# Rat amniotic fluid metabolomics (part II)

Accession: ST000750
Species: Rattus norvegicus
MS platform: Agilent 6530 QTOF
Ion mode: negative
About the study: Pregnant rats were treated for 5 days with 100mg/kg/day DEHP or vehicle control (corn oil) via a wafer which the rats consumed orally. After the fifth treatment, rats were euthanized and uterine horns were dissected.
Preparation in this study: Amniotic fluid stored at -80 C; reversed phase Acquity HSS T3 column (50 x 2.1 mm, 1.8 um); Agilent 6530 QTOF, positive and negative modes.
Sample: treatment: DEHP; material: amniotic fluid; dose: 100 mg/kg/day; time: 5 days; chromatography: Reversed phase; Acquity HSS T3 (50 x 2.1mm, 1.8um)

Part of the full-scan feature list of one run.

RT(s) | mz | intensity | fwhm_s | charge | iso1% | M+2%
30 | 286.921 | 1.2e3 | 2 | - | - | -
31 | 563.140 | 3.1e3 | 3 | - | - | -
31 | 631.129 | 2.2e3 | 2 | - | - | -
31 | 381.037 | 1.3e3 | 2 | - | - | -
31 | 721.109 | 4.0e3 | 2 | - | - | -
31 | 653.123 | 3.4e3 | 3 | - | - | -
31 | 403.032 | 3.0e3 | 3 | - | - | -
31 | 636.892 | 2.9e3 | 2 | - | - | -
31 | 585.135 | 2.9e3 | 3 | - | - | -
31 | 582.876 | 1.7e3 | 2 | - | - | -
31 | 718.853 | 1.5e3 | 4 | - | - | -
32 | 335.044 | 3.4e3 | 3 | - | - | -
32 | 606.993 | 3.3e3 | 2 | - | - | -
32 | 636.981 | 3.2e3 | 3 | - | - | -
32 | 471.019 | 2.8e3 | 2 | - | - | -
32 | 568.993 | 2.6e3 | 3 | - | - | -
32 | 267.055 | 2.3e3 | 3 | - | - | -
32 | 794.866 | 1.9e3 | 3 | - | - | -
32 | 623.014 | 1.8e3 | 3 | - | - | -
32 | 433.019 | 1.6e3 | 2 | - | - | -
32 | 606.871 | 1.3e3 | 2 | - | - | -
32 | 264.934 | 3.2e3 | 2 | - | - | -
33 | 352.912 | 3.7e3 | 2 | - | - | -
33 | 484.787 | 3.7e3 | 2 | - | - | -
33 | 216.937 | 3.6e3 | 2 | - | - | -
33 | 375.137 | 3.4e3 | 3 | - | - | -
34 | 520.692 | 4.0e3 | 2 | - | - | -
34 | 154.880 | 4.0e3 | 2 | - | - | -
34 | 568.621 | 3.7e3 | 2 | - | - | -
34 | 512.661 | 3.6e3 | 2 | - | - | -
34 | 510.664 | 3.2e3 | 2 | - | - | -
34 | 456.699 | 2.6e3 | 2 | - | - | -
34 | 131.082 | 2.5e3 | 4 | - | - | -
34 | 442.675 | 2.4e3 | 2 | - | - | -
34 | 340.781 | 2.2e3 | 2 | - | - | -
34 | 386.714 | 2.0e3 | 2 | - | - | -
34 | 572.615 | 3.7e3 | 2 | - | - | -
34 | 582.646 | 3.5e3 | 2 | - | - | -
34 | 560.589 | 3.0e3 | 2 | - | - | -
34 | 324.761 | 2.7e3 | 2 | - | - | -
34 | 392.750 | 2.5e3 | 2 | - | - | -
34 | 514.658 | 2.2e3 | 2 | - | - | -
34 | 444.673 | 2.2e3 | 2 | - | - | -
35 | 161.994 | 2.5e3 | 3 | - | - | -
36 | 110.861 | 1.3e3 | 2 | - | - | -
37 | 108.864 | 1.6e3 | 2 | - | - | -
38 | 494.822 | 2.1e3 | 3 | - | - | -
39 | 369.116 | 3.9e3 | 2 | - | - | -
39 | 493.005 | 3.5e3 | 2 | - | - | -
39 | 283.074 | 2.9e3 | 3 | - | - | -
39 | 114.056 | 2.8e3 | 2 | - | - | -
39 | 365.119 | 2.4e3 | 3 | - | - | -
39 | 171.073 | 2.1e3 | 3 | - | - | -
39 | 166.859 | 1.7e3 | 3 | - | - | -
39 | 207.051 | 3.6e3 | 3 | - | - | -
39 | 188.103 | 3.5e3 | 3 | - | - | -
39 | 599.098 | 3.5e3 | 2 | - | - | -
39 | 201.989 | 2.8e3 | 3 | - | - | -
39 | 243.061 | 2.8e3 | 3 | - | - | -
39 | 103.004 | 2.6e3 | 3 | - | - | -
39 | 320.040 | 2.5e3 | 3 | - | - | -
39 | 324.093 | 2.5e3 | 3 | - | - | -
39 | 479.120 | 2.4e3 | 3 | - | - | -
39 | 632.206 | 2.3e3 | 4 | - | - | -
39 | 171.041 | 2.1e3 | 3 | - | - | -
39 | 132.032 | 2.0e3 | 3 | - | - | -
39 | 655.061 | 2.0e3 | 3 | - | - | -
39 | 657.055 | 1.9e3 | 3 | - | - | -
39 | 211.074 | 1.8e3 | 4 | - | - | -
39 | 88.981 | 1.5e3 | 3 | - | - | -
39 | 715.013 | 1.4e3 | 2 | - | - | -
39 | 440.686 | 1.4e3 | 4 | - | - | -
39 | 278.056 | 1.3e3 | 3 | - | - | -
39 | 346.059 | 1.3e3 | 3 | - | - | -
39 | 690.164 | 1.2e3 | 3 | - | - | -
39 | 673.235 | 1.2e3 | 4 | - | - | -
39 | 313.015 | 1.2e3 | 3 | - | - | -
39 | 701.193 | 1.1e3 | 2 | - | - | -
39 | 264.963 | 1.1e3 | 3 | - | - | -
40 | 96.923 | 4.0e3 | 5 | - | - | -
40 | 162.978 | 3.6e3 | 4 | - | - | -
40 | 204.002 | 2.7e3 | 2 | - | - | -
40 | 176.994 | 2.7e3 | 4 | - | - | -
40 | 287.053 | 2.5e3 | 4 | - | - | -
40 | 136.886 | 1.4e3 | 7 | - | - | -
40 | 169.023 | 1.3e3 | 4 | - | - | -
40 | 138.876 | 1.0e3 | 4 | - | - | -
40 | 222.933 | 9.5e2 | 2 | - | - | -
40 | 110.900 | 9.4e2 | 5 | - | - | -
40 | 458.653 | 8.6e2 | 5 | - | - | -
40 | 269.961 | 3.5e3 | 3 | - | - | -
40 | 267.073 | 3.2e3 | 3 | - | - | -
40 | 80.918 | 2.3e3 | 4 | - | - | -
40 | 128.036 | 1.4e3 | 4 | - | - | -
40 | 385.879 | 1.3e3 | 2 | - | - | -
40 | 320.931 | 1.2e3 | 3 | - | - | -
40 | 402.690 | 9.5e2 | 4 | - | - | -
41 | 142.994 | 3.8e3 | 3 | - | - | -
41 | 262.882 | 3.2e3 | 4 | - | - | -
41 | 122.985 | 2.5e3 | 3 | - | - | -
41 | 327.922 | 2.1e3 | 4 | - | - | -
41 | 78.920 | 1.8e3 | 4 | - | - | -
41 | 164.975 | 1.7e3 | 4 | - | - | -
41 | 124.989 | 1.6e3 | 2 | - | - | -
41 | 378.800 | 1.4e3 | 4 | - | - | -
41 | 108.902 | 1.3e3 | 5 | - | - | -
41 | 280.891 | 1.2e3 | 3 | - | - | -
41 | 260.885 | 3.2e3 | 3 | - | - | -
41 | 284.912 | 2.5e3 | 3 | - | - | -
41 | 340.873 | 2.0e3 | 3 | - | - | -
41 | 320.841 | 2.0e3 | 3 | - | - | -
41 | 342.869 | 2.0e3 | 3 | - | - | -
41 | 57.036 | 1.4e3 | 2 | - | - | -
41 | 253.004 | 1.3e3 | 6 | - | - | -
41 | 322.842 | 1.2e3 | 3 | - | - | -
41 | 181.965 | 1.2e3 | 2 | - | - | -
41 | 313.019 | 1.2e3 | 4 | - | - | -
42 | 231.999 | 2.2e3 | 2 | - | - | -
42 | 197.018 | 1.9e3 | 6 | - | - | -
42 | 446.833 | 3.7e3 | 4 | - | - | -
42 | 381.009 | 3.6e3 | 3 | - | - | -
42 | 315.886 | 3.3e3 | 4 | - | - | -
42 | 349.043 | 3.3e3 | 3 | - | - | -
42 | 468.817 | 3.1e3 | 4 | - | - | -
42 | 402.988 | 3.1e3 | 4 | - | - | -
42 | 410.858 | 3.1e3 | 4 | - | - | -
42 | 444.836 | 3.0e3 | 4 | - | - | -
42 | 344.890 | 2.6e3 | 3 | - | - | -
42 | 466.819 | 2.4e3 | 4 | - | - | -
42 | 73.041 | 2.4e3 | 4 | - | - | -
42 | 526.775 | 2.4e3 | 3 | - | - | -
42 | 301.021 | 2.3e3 | 3 | - | - | -
42 | 350.902 | 2.3e3 | 4 | - | - | -
42 | 286.932 | 2.2e3 | 5 | - | - | -
42 | 644.848 | 2.0e3 | 3 | - | - | -
42 | 404.024 | 1.9e3 | 4 | - | - | -
42 | 524.780 | 1.8e3 | 3 | - | - | -
42 | 646.849 | 1.7e3 | 3 | - | - | -
42 | 470.821 | 1.7e3 | 3 | - | - | -
42 | 584.736 | 1.6e3 | 4 | - | - | -
42 | 353.864 | 1.6e3 | 4 | - | - | -
42 | 388.051 | 1.5e3 | 2 | - | - | -
42 | 199.932 | 1.4e3 | 4 | - | - | -
42 | 420.998 | 1.3e3 | 2 | - | - | -
42 | 288.931 | 1.3e3 | 3 | - | - | -
42 | 624.866 | 1.3e3 | 3 | - | - | -
42 | 426.013 | 1.3e3 | 6 | - | - | -
42 | 319.027 | 1.1e3 | 3 | - | - | -
42 | 130.998 | 1.0e3 | 2 | - | - | -
42 | 447.996 | 1.0e3 | 3 | - | - | -
42 | 410.033 | 9.7e2 | 3 | - | - | -
42 | 432.015 | 9.5e2 | 2 | - | - | -
42 | 724.792 | 9.4e2 | 3 | - | - | -
42 | 424.831 | 9.4e2 | 4 | - | - | -
42 | 648.851 | 8.8e2 | 4 | - | - | -
42 | 486.938 | 8.8e2 | 4 | - | - | -
43 | 508.949 | 3.5e3 | 2 | - | - | -
43 | 684.985 | 3.3e3 | 2 | - | - | -
43 | 566.906 | 3.0e3 | 3 | - | - | -
43 | 351.866 | 2.0e3 | 2 | - | - | -
43 | 442.981 | 2.0e3 | 3 | - | - | -
43 | 586.890 | 1.8e3 | 3 | - | - | -
43 | 371.020 | 1.7e3 | 3 | - | - | -
43 | 464.967 | 1.7e3 | 3 | - | - | -
43 | 588.889 | 1.5e3 | 3 | - | - | -
43 | 432.999 | 1.4e3 | 3 | - | - | -
43 | 352.896 | 1.4e3 | 5 | - | - | -
43 | 200.805 | 1.3e3 | 5 | - | - | -
43 | 586.739 | 1.3e3 | 3 | - | - | -
43 | 726.796 | 1.2e3 | 3 | - | - | -
43 | 192.146 | 1.2e3 | 4 | - | - | -
43 | 702.811 | 1.1e3 | 3 | - | - | -
43 | 568.918 | 1.0e3 | 2 | - | - | -
43 | 314.910 | 9.1e2 | 4 | - | - | -
43 | 369.010 | 8.6e2 | 4 | - | - | -
43 | 279.908 | 2.4e3 | 4 | - | - | -
43 | 528.779 | 2.0e3 | 4 | - | - | -
43 | 264.951 | 1.6e3 | 3 | - | - | -
43 | 153.868 | 1.2e3 | 5 | - | - | -
43 | 259.006 | 1.1e3 | 3 | - | - | -
43 | 474.031 | 1.1e3 | 3 | - | - | -
43 | 524.969 | 1.0e3 | 3 | - | - | -
43 | 281.908 | 8.6e2 | 3 | - | - | -
44 | 324.979 | 1.9e3 | 5 | - | - | -
44 | 339.963 | 1.0e3 | 5 | - | - | -
44 | 202.925 | 1.5e3 | 5 | - | - | -
45 | 209.062 | 3.8e3 | 6 | - | - | -
45 | 282.005 | 2.9e3 | 5 | - | - | -
45 | 184.020 | 2.5e3 | 4 | - | - | -
45 | 207.835 | 2.0e3 | 3 | - | - | -
45 | 151.005 | 1.7e3 | 5 | - | - | -
45 | 160.059 | 8.5e2 | 5 | - | - | -
45 | 205.839 | 2.7e3 | 3 | - | - | -
45 | 102.956 | 1.9e3 | 3 | - | - | -
45 | 186.977 | 1.5e3 | 3 | - | - | -
45 | 255.821 | 1.4e3 | 4 | - | - | -
45 | 160.959 | 1.4e3 | 6 | - | - | -
45 | 88.984 | 1.4e3 | 5 | - | - | -
45 | 218.872 | 1.2e3 | 3 | - | - | -
45 | 148.941 | 1.2e3 | 3 | - | - | -
45 | 292.817 | 1.2e3 | 3 | - | - | -
46 | 206.001 | 2.9e3 | 3 | - | - | -
46 | 257.818 | 1.4e3 | 4 | - | - | -
46 | 176.900 | 8.9e2 | 3 | - | - | -
46 | 967.000 | 8.8e2 | 5 | - | - | -
46 | 223.973 | 2.8e3 | 4 | - | - | -
46 | 234.858 | 1.7e3 | 5 | - | - | -
46 | 322.852 | 1.2e3 | 3 | - | - | -
46 | 294.815 | 9.2e2 | 5 | - | - | -
47 | 264.899 | 2.7e3 | 4 | - | - | -
47 | 115.004 | 2.6e3 | 3 | - | - | -
47 | 103.004 | 1.4e3 | 3 | - | - | -
47 | 173.098 | 1.1e3 | 8 | - | - | -
47 | 318.955 | 3.1e3 | 4 | - | - | -
47 | 253.091 | 2.2e3 | 3 | - | - | -
47 | 256.980 | 2.0e3 | 6 | - | - | -
47 | 143.032 | 1.9e3 | 3 | - | - | -
47 | 122.025 | 1.5e3 | 4 | - | - | -
47 | 288.914 | 1.4e3 | 4 | - | - | -
47 | 207.049 | 1.4e3 | 17 | - | - | -
47 | 245.958 | 1.3e3 | 3 | - | - | -
47 | 236.855 | 9.1e2 | 6 | - | - | -
48 | 326.986 | 2.9e3 | 4 | - | - | -
48 | 252.981 | 2.9e3 | 4 | - | - | -
48 | 266.930 | 2.1e3 | 5 | - | - | -
48 | 285.082 | 1.9e3 | 4 | - | - | -
48 | 245.028 | 1.9e3 | 5 | - | - | -
48 | 428.968 | 1.6e3 | 2 | - | - | -
48 | 376.912 | 1.5e3 | 3 | - | - | -
48 | 134.042 | 1.4e3 | 5 | - | - | -
48 | 311.034 | 1.4e3 | 5 | - | - | -
48 | 271.091 | 1.3e3 | 5 | - | - | -
48 | 134.865 | 1.1e3 | 10 | - | - | -
48 | 369.002 | 9.6e2 | 6 | - | - | -
48 | 293.054 | 9.1e2 | 3 | - | - | -
48 | 303.032 | 3.4e3 | 3 | - | - | -
48 | 320.985 | 3.3e3 | 2 | - | - | -
48 | 381.037 | 2.9e3 | 2 | - | - | -
48 | 209.020 | 2.6e3 | 2 | - | - | -
48 | 299.095 | 2.2e3 | 2 | - | - | -
48 | 247.042 | 2.0e3 | 4 | - | - | -
48 | 231.048 | 2.0e3 | 3 | - | - | -
48 | 425.064 | 1.9e3 | 4 | - | - | -
48 | 373.004 | 1.8e3 | 3 | - | - | -
48 | 438.998 | 1.5e3 | 2 | - | - | -
48 | 247.089 | 1.3e3 | 5 | - | - | -
48 | 364.993 | 1.2e3 | 4 | - | - | -
48 | 329.105 | 1.0e3 | 3 | - | - | -
49 | 270.085 | 2.7e3 | 4 | - | - | -
49 | 231.961 | 2.2e3 | 3 | - | - | -
49 | 254.980 | 2.0e3 | 9 | - | - | -
49 | 310.112 | 1.7e3 | 3 | - | - | -
49 | 375.019 | 1.6e3 | 4 | - | - | -
49 | 230.958 | 1.0e3 | 5 | - | - | -
49 | 244.966 | 8.8e2 | 2 | - | - | -
49 | 238.037 | 2.8e3 | 3 | - | - | -
49 | 355.967 | 2.4e3 | 4 | - | - | -
49 | 410.021 | 2.1e3 | 4 | - | - | -
49 | 350.112 | 1.4e3 | 7 | - | - | -
49 | 464.074 | 1.1e3 | 5 | - | - | -
49 | 359.871 | 8.6e2 | 4 | - | - | -
50 | 300.008 | 2.9e3 | 4 | - | - | -
50 | 349.126 | 2.6e3 | 4 | - | - | -
50 | 357.971 | 1.7e3 | 10 | - | - | -
50 | 421.985 | 1.7e3 | 4 | - | - | -
50 | 284.043 | 1.0e3 | 3 | - | - | -
50 | 510.898 | 9.8e2 | 4 | - | - | -
50 | 467.982 | 8.9e2 | 5 | - | - | -
50 | 342.044 | 3.4e3 | 5 | - | - | -
50 | 111.018 | 3.0e3 | 8 | - | - | -
50 | 449.030 | 2.5e3 | 2 | - | - | -
50 | 548.002 | 2.0e3 | 2 | - | - | -
50 | 197.809 | 1.7e3 | 4 | - | - | -
50 | 421.000 | 1.6e3 | 3 | - | - | -
50 | 277.073 | 1.5e3 | 3 | - | - | -
50 | 364.024 | 1.5e3 | 3 | - | - | -
50 | 478.958 | 1.4e3 | 5 | - | - | -
50 | 253.984 | 1.2e3 | 5 | - | - | -
50 | 292.872 | 1.2e3 | 2 | - | - | -
50 | 343.947 | 1.0e3 | 3 | - | - | -
50 | 344.013 | 9.3e2 | 3 | - | - | -
50 | 69.033 | 8.7e2 | 4 | - | - | -
50 | 699.025 | 8.6e2 | 2 | - | - | -
51 | 546.003 | 2.7e3 | 3 | - | - | -
51 | 347.049 | 2.4e3 | 2 | - | - | -
51 | 341.041 | 2.3e3 | 4 | - | - | -
51 | 452.937 | 2.1e3 | 3 | - | - | -
51 | 454.937 | 1.9e3 | 3 | - | - | -
51 | 327.929 | 1.6e3 | 5 | - | - | -
51 | 456.960 | 1.5e3 | 3 | - | - | -
51 | 291.991 | 1.3e3 | 5 | - | - | -
51 | 385.056 | 1.3e3 | 4 | - | - | -
51 | 605.960 | 1.1e3 | 3 | - | - | -
51 | 221.073 | 1.0e3 | 4 | - | - | -
51 | 603.961 | 1.0e3 | 3 | - | - | -
51 | 492.055 | 8.9e2 | 2 | - | - | -
51 | 345.949 | 8.8e2 | 3 | - | - | -
51 | 459.059 | 8.6e2 | 3 | - | - | -
51 | 309.101 | 3.8e3 | 6 | - | - | -
51 | 305.942 | 3.2e3 | 6 | - | - | -
51 | 296.041 | 2.9e3 | 2 | - | - | -
51 | 286.055 | 2.7e3 | 5 | - | - | -
51 | 303.911 | 2.2e3 | 3 | - | - | -
51 | 246.058 | 1.7e3 | 3 | - | - | -
51 | 301.912 | 1.7e3 | 6 | - | - | -
51 | 249.981 | 1.1e3 | 4 | - | - | -
51 | 269.961 | 9.9e2 | 6 | - | - | -
51 | 572.183 | 9.6e2 | 5 | - | - | -
51 | 361.867 | 9.6e2 | 6 | - | - | -
52 | 190.018 | 3.7e3 | 3 | - | - | -
52 | 305.940 | 3.2e3 | 6 | - | - | -
52 | 68.996 | 3.0e3 | 7 | - | - | -
52 | 420.046 | 9.5e2 | 4 | - | - | -
52 | 405.015 | 9.4e2 | 4 | - | - | -
52 | 196.024 | 3.1e3 | 6 | - | - | -
52 | 318.020 | 1.3e3 | 7 | - | - | -
52 | 242.045 | 1.2e3 | 4 | - | - | -
52 | 244.054 | 8.7e2 | 6 | - | - | -
52 | 333.988 | 8.6e2 | 2 | - | - | -
52 | 286.947 | 8.5e2 | 3 | - | - | -
53 | 173.987 | 4.0e3 | 3 | - | - | -
53 | 229.048 | 2.4e3 | 6 | - | - | -
53 | 389.052 | 2.2e3 | 6 | - | - | -
53 | 379.098 | 9.3e2 | 3 | - | - | -
53 | 116.034 | 3.1e3 | 5 | - | - | -
53 | 229.046 | 2.6e3 | 5 | - | - | -
53 | 199.032 | 1.8e3 | 5 | - | - | -
53 | 331.096 | 1.8e3 | 4 | - | - | -
53 | 206.940 | 1.5e3 | 8 | - | - | -
53 | 479.116 | 1.4e3 | 5 | - | - | -
53 | 283.098 | 1.0e3 | 5 | - | - | -
53 | 356.096 | 8.5e2 | 4 | - | - | -
54 | 146.079 | 3.8e3 | 3 | - | - | -
54 | 225.061 | 3.1e3 | 6 | - | - | -
54 | 202.973 | 2.8e3 | 3 | - | - | -
54 | 204.950 | 2.2e3 | 4 | - | - | -
54 | 320.061 | 2.1e3 | 7 | - | - | -
54 | 218.983 | 1.4e3 | 4 | - | - | -
54 | 132.868 | 1.1e3 | 19 | - | - | -
54 | 205.070 | 1.0e3 | 5 | - | - | -
54 | 152.883 | 8.5e2 | 3 | - | - | -
54 | 360.125 | 3.0e3 | 6 | - | - | -
54 | 297.997 | 2.9e3 | 3 | - | - | -
54 | 328.105 | 2.4e3 | 6 | - | - | -
54 | 206.003 | 2.0e3 | 5 | - | - | -
54 | 137.031 | 1.1e3 | 5 | - | - | -
54 | 164.949 | 9.5e2 | 6 | - | - | -
54 | 282.053 | 9.1e2 | 4 | - | - | -
54 | 353.944 | 8.6e2 | 5 | - | - | -
55 | 163.059 | 3.3e3 | 6 | - | - | -
55 | 346.053 | 2.9e3 | 9 | - | - | -
55 | 206.006 | 1.8e3 | 6 | - | - | -
55 | 374.117 | 1.6e3 | 6 | - | - | -
55 | 213.007 | 1.2e3 | 2 | - | - | -
55 | 159.027 | 1.2e3 | 8 | - | - | -
55 | 355.950 | 1.0e3 | 4 | - | - | -
55 | 295.985 | 2.3e3 | 6 | - | - | -
55 | 166.047 | 1.7e3 | 4 | - | - | -
55 | 159.030 | 1.2e3 | 4 | - | - | -
55 | 316.958 | 1.1e3 | 7 | - | - | -
56 | 262.059 | 1.7e3 | 5 | - | - | -
56 | 96.960 | 2.3e3 | 15 | - | - | -
56 | 320.983 | 1.8e3 | 3 | - | - | -
56 | 360.068 | 1.7e3 | 4 | - | - | -
56 | 306.013 | 1.3e3 | 5 | - | - | -
56 | 244.048 | 1.1e3 | 3 | - | - | -
56 | 412.016 | 1.0e3 | 4 | - | - | -
57 | 203.024 | 2.8e3 | 3 | - | - | -
57 | 71.014 | 2.7e3 | 3 | - | - | -
57 | 326.986 | 1.9e3 | 6 | - | - | -
57 | 276.961 | 1.0e3 | 3 | - | - | -
57 | 373.008 | 9.2e2 | 4 | - | - | -
57 | 243.967 | 2.7e3 | 3 | - | - | -
57 | 218.044 | 2.0e3 | 3 | - | - | -
57 | 419.048 | 1.5e3 | 3 | - | - | -
57 | 425.062 | 1.3e3 | 4 | - | - | -
57 | 254.980 | 1.3e3 | 4 | - | - | -
57 | 287.054 | 1.3e3 | 5 | - | - | -
57 | 272.077 | 1.2e3 | 4 | - | - | -
57 | 150.039 | 1.1e3 | 5 | - | - | -
58 | 126.999 | 4.0e3 | 3 | - | - | -
58 | 404.096 | 3.5e3 | 4 | - | - | -
58 | 221.013 | 3.2e3 | 3 | 1 | 14 | -
58 | 263.009 | 2.4e3 | 6 | - | - | -
58 | 73.041 | 1.8e3 | 4 | - | - | -
58 | 424.135 | 1.7e3 | 6 | - | - | -
58 | 357.978 | 1.4e3 | 4 | - | - | -
58 | 379.970 | 1.2e3 | 6 | - | - | -
58 | 418.026 | 8.4e2 | 4 | - | - | -
61 | 325.014 | 3.5e3 | 5 | - | - | -
61 | 381.031 | 2.3e3 | 2 | - | - | -
61 | 318.995 | 2.0e3 | 4 | - | - | -
61 | 165.038 | 1.9e3 | 18 | - | - | -
61 | 420.991 | 1.1e3 | 4 | - | - | -
61 | 355.938 | 9.5e2 | 3 | - | - | -
61 | 448.992 | 2.7e3 | 3 | - | - | -
61 | 272.957 | 2.4e3 | 4 | - | - | -
61 | 101.024 | 2.2e3 | 11 | - | - | -
61 | 328.919 | 1.7e3 | 4 | - | - | -
61 | 524.979 | 1.6e3 | 3 | - | - | -
